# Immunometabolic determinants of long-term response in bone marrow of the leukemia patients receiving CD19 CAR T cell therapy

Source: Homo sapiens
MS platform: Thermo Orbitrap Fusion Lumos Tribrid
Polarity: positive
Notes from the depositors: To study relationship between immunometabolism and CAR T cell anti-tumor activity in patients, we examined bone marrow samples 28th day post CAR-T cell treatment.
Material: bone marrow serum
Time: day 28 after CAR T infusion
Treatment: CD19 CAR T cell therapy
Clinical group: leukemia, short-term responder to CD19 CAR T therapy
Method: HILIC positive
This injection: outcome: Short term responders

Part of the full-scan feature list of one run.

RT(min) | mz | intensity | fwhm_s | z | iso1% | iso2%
14.88 | 178.289 | 2.7e5 | 2 | - | - | -
14.88 | 208.170 | 2.7e5 | 104 | - | - | -
14.90 | 149.096 | 1.1e6 | 112 | - | - | -
14.90 | 114.091 | 6.9e5 | 5 | - | - | -
14.90 | 91.054 | 2.5e5 | 126 | - | - | -
14.92 | 399.251 | 1.5e6 | 106 | - | - | -
14.92 | 427.167 | 2.6e5 | 65 | - | - | -
14.93 | 532.251 | 1.5e6 | 110 | - | - | -
14.93 | 377.166 | 8.8e5 | 103 | - | - | -
14.93 | 266.165 | 5.9e5 | 120 | - | - | -
14.93 | 165.113 | 2.4e5 | 83 | - | - | -
14.93 | 230.140 | 2.1e5 | 82 | - | - | -
14.94 | 171.149 | 2.9e5 | 277 | - | - | -
14.95 | 288.253 | 1.1e6 | 90 | - | - | -
14.95 | 279.142 | 3.7e5 | 103 | - | - | -
14.96 | 210.993 | 1.4e6 | 54 | - | - | -
14.96 | 226.180 | 8.5e5 | 90 | - | - | -
14.96 | 209.154 | 3.5e5 | 90 | - | - | -
14.96 | 147.055 | 2.6e5 | 19 | - | - | -
14.96 | 118.065 | 2.6e5 | 98 | - | - | -
14.98 | 220.133 | 3.4e5 | 125 | - | - | -
